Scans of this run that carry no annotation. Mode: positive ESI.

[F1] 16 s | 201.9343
# MAJOR
85.0275
# MINOR
112.1109 130.0612 82.0693 102.0527 144.1006 138.9714 98.9790 129.0774 86.0303 124.0165 192.0916 155.0072 85.0801 128.0714 145.0520

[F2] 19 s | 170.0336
# MAJOR
152.0692 134.0609 137.0392 84.9592 101.0206 82.0640 147.0320 110.9627 124.0810 105.0045 93.9612 146.0198 133.0379 86.9922 123.0150 128.0170 123.0323 144.9809 166.0047
# MINOR
106.0640 162.9945 131.0308

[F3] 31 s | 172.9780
# MAJOR
84.9583 102.9717 90.9462
# MINOR
136.9547 108.9586 119.9513 120.9802 91.9567 113.9701 136.9314 114.9721 78.9948 165.0419 87.0206 92.0101 128.9514 85.0101 131.9782 112.0766 74.9499 115.9763 104.0055

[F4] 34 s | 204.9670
# MAJOR
85.0286 116.9860 102.9704 128.9858 108.9816 154.0383 140.0665 185.9682
# MINOR
104.0669 85.0623

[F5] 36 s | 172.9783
# MAJOR
84.9597 120.9818 102.9711 125.9603 90.9016 104.9678 121.0348 146.9693 91.9554 136.9529 138.9885 100.0289 114.9759
# MINOR
91.0555 133.0347 135.9434 144.9844 128.9479 147.0344 108.9170 107.0855 158.1150

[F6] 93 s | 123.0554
# MAJOR
123.0567 80.0489
# MINOR
96.0441 78.0329 81.0507 105.0441 95.0598 79.0431

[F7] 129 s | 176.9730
# MAJOR
91.0533 90.9475 119.0467 124.9937
# MINOR
84.9605 122.0185 113.9664 135.0659 97.0085 134.0067 149.0342 154.9681 109.9607 98.9767 153.0131 167.0025 118.9442 128.9524

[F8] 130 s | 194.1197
# MAJOR
107.0491 135.0435 194.1188
# MINOR
108.0514 84.0787 81.0721 121.9695 167.9695 136.0471 93.0691 133.9461 134.0951 79.0543 136.0700 84.9580 84.0589 117.0693 157.0407

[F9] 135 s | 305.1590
# MAJOR
305.1571 95.0469 105.0676 123.0807 93.0696 132.0783 97.0658
# MINOR
109.0643 111.0845 91.0563 96.0852 121.0934 129.0711 198.0032 149.0920 112.1124 152.0402 178.1290 168.1446 187.1377 130.0750 85.0843

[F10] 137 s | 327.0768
# MAJOR
134.0477 247.1204 108.0673 175.0757
# MINOR
82.0303 325.1683 105.0463 148.0882 106.0531 248.1234 325.1313 97.0651 120.0856 147.0783 200.0663 127.0322 134.0751 166.0740 110.0701 135.0503 173.0560 183.0686

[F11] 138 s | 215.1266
# MAJOR
215.1246 93.0666 123.0803 161.0158
# MINOR
119.0862 97.0698 135.0852 81.0677 99.0661 162.0989 109.1025 122.0292 84.9602 174.1359 179.0172 107.0857 121.0672 99.0388 133.0615 163.0728 131.0853 159.1233

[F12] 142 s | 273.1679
# MAJOR
273.1696 123.0802 135.0811 121.1016 81.0710 119.0824 107.0874 111.0438
# MINOR
101.0607 159.0970 139.0753 196.1005 167.1144 219.0976 109.0652 271.1762 79.0551 139.1201 123.1173 254.0886 226.1228 255.1268

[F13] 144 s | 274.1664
# MAJOR
193.1221 121.1019 101.0595 125.0935 81.0693 111.0451 91.0507 95.0842 93.0678 169.0855 123.0820 177.1334 107.0867 274.1691 109.0915 115.0540 141.0795 171.1055 132.0901 147.1112 79.0540 213.0413

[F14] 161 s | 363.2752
# MAJOR
171.0153 155.0189 153.0014 137.0089 75.0267 121.0135
# MINOR
123.0792 91.0542 81.0689 122.9930 155.0746 122.0109 156.9987 135.0808 123.0532 131.0861 172.0108 118.9977 93.0672 163.1489 207.1048 224.0554

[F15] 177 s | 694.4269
# MAJOR
184.0743 86.0963 124.9998
# MINOR
185.0764

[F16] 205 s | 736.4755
# MAJOR
184.0738 86.0961 125.0003
# MINOR
185.0769

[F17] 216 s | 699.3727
# MAJOR
184.0746 86.0968 125.0002 439.3452
# MINOR
185.0771 81.0685

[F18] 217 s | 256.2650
# MAJOR
256.2652
# MINOR
88.0734 95.0863 108.9816 85.0641 120.0591 117.9640 133.0966 157.0157 83.0870 237.2176 238.2557 154.9986 179.1485 131.0854 184.0739

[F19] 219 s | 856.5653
# MAJOR
184.0739 86.0962 124.9999
# MINOR
185.0762

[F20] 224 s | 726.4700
# MAJOR
184.0737 86.0965 124.9999
# MINOR
185.0769

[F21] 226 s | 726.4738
# MAJOR
184.0746 86.0966 125.0005
# MINOR
81.0693 185.0790 726.4685 465.3586

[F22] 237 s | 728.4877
# MAJOR
184.0743 86.0959 125.0003
# MINOR
185.0779 81.0695 98.9849

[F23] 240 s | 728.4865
# MAJOR
184.0741 86.0961 125.0003
# MINOR
185.0763 81.0694 728.4780

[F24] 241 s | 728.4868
# MAJOR
184.0748 125.0000 86.0965
# MINOR
81.0711 185.0762

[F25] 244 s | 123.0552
# MAJOR
123.0573 80.0487
# MINOR
78.0313 83.0622 105.0636

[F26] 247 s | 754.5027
# MAJOR
184.0746 86.0963 125.0002
# MINOR
185.0781

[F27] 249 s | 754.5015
# MAJOR
184.0746 86.0965 125.0005
# MINOR
185.0777

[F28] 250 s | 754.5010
# MAJOR
184.0741 86.0961 125.0001
# MINOR
185.0781 104.1077

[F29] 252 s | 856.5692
# MAJOR
184.0742 86.0965
# MINOR
125.0000 185.0779

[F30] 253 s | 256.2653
# MAJOR
256.2671 108.9683 84.0781 174.1033
# MINOR
123.1163 92.9469 93.0689 228.8984 238.2496

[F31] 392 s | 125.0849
# MAJOR
125.0867 84.0527 97.0480 107.0644
# MINOR
110.0847

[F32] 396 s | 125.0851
# MAJOR
125.0851 84.0424 83.0600 84.0581 107.0630 82.0550 96.0422

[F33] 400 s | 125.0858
# MAJOR
125.0828 83.0581 81.0483 84.0543
# MINOR
81.0837

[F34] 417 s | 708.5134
# MAJOR
495.2672 327.0788 439.2050 383.1432 607.3948 551.3286 496.2708 440.2098 663.4537 384.1481 251.0474 552.3306
# MINOR
147.1163 608.3952 664.4492 307.1116 184.0734 328.0855 363.1737 441.2099 497.2750 91.0527

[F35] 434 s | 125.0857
# MAJOR
83.0580 125.0837 84.0454 82.0467
# MINOR
83.9640 108.0557

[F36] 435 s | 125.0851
# MAJOR
83.0599 107.0575
# MINOR
84.0506 98.0703 109.1123

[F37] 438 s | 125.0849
# MAJOR
83.0592 125.0844 84.0554 107.0621 84.0800 108.0538 110.0867 80.0483
# MINOR
81.0518

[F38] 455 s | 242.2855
# MAJOR
242.2853
# MINOR
184.0708 129.0486 95.0066 113.0182 79.0530 147.0787 158.0670 199.2241 111.0331

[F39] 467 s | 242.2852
# MAJOR
242.2864 225.1301
# MINOR
129.0504 215.1295 145.0428 98.0576 147.0227 128.0608 123.0797 174.0984 131.0289

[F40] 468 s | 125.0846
# MAJOR
83.0602 84.0558 125.0865
# MINOR
107.0613

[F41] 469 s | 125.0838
# MAJOR
83.0600 125.0849 84.0464
# MINOR
108.0529 81.0515 96.0679 107.0677 84.0668

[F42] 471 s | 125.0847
# MAJOR
107.0597 125.0872 84.0540 83.0587 110.0840 81.0515
# MINOR
98.0604 123.0925 97.0489

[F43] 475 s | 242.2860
# MAJOR
242.2883 159.1092 153.0489
# MINOR
146.0657 238.9248 173.0875 172.0746 81.0637 158.0967 129.0509 121.9693 173.1110 104.8732 199.2251 201.7814

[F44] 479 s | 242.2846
# MAJOR
242.2873
# MINOR
131.0269 161.0816 129.0536 115.0119 145.0454 187.1044 127.0338

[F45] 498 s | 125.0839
# MAJOR
83.0598 125.0854 107.0633
# MINOR
84.0431 84.0783 100.9484 84.0553 107.0842

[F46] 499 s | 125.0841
# MAJOR
83.0592 125.0836
# MINOR
107.0624 84.0433 123.0944 123.0569 81.0529 79.0345 82.0641

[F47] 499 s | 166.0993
# MAJOR
124.0873 123.0791 121.0742
# MINOR
136.0909 149.1067 84.0409 109.0775 120.0803 95.0603 125.0748 82.0578

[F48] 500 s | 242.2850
# MAJOR
242.2888 129.0517
# MINOR
113.0177 146.0839 106.0628 200.1422 161.0738 116.0651 145.0652 173.0957 147.0369 200.1080

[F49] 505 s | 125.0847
# MAJOR
125.0849 83.0598 84.0573 107.0606 107.0427 81.0519

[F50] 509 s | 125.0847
# MAJOR
83.0597 125.0844 107.0597
# MINOR
96.0661 84.0616 97.0476 100.9456 108.0411 123.0787

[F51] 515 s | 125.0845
# MAJOR
83.0604 125.0834 84.0553 107.0599
# MINOR
97.0749 84.0412 82.9370 115.9650 108.0651

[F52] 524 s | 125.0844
# MAJOR
125.0851 83.0602 84.0429 123.0556 80.0466
# MINOR
108.0633 107.0609

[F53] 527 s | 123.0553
# MAJOR
123.0534 80.0491 78.0362 83.0568
# MINOR
116.9712 80.9266

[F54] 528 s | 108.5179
# MAJOR
106.0145 97.0109 107.0132 88.0050 98.0127
# MINOR
102.9548 102.0151 74.9364 76.9316 106.1425

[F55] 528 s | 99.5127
# MAJOR
97.0095 88.0051 76.9322
# MINOR
98.0082

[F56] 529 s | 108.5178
# MAJOR
97.0099 106.0153 88.0041
# MINOR
78.9997 84.0071 89.0022 107.0130 74.9373 74.9949 93.0067 103.9545 92.9478 76.9331 102.9549

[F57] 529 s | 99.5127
# MAJOR
97.0095 98.0076
# MINOR
93.9551 88.0034

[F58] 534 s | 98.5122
# MAJOR
87.0046 97.0107 96.0092 90.9449
# MINOR
88.0118 93.0078 88.0411 96.1337 92.9536

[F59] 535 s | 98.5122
# MAJOR
87.0026 90.9483 96.0101 93.0117 95.0134 82.9952
# MINOR
84.9997 80.9448 92.9496 87.0367

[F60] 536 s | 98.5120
# MAJOR
87.0032 96.0085 90.9482
# MINOR
97.0091 74.9809 89.9498 75.0891 88.9021

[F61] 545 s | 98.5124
# MAJOR
96.0096 87.0042 90.9484 95.0129
# MINOR
97.0087 86.0075 84.0007 81.9364 95.9893 88.9525

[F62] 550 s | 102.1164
# MAJOR
85.5204 76.5138
# MINOR
87.6700

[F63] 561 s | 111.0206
# MAJOR
87.0033 96.0085 97.0099 106.0143 88.0051 90.9483
# MINOR
108.9575 99.9457 89.0016 98.0107 104.0087 105.0131 77.9990 88.9506

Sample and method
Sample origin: Mus musculus
Acquired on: maXis
Health: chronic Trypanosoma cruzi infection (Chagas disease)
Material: heart tissue
Dataset: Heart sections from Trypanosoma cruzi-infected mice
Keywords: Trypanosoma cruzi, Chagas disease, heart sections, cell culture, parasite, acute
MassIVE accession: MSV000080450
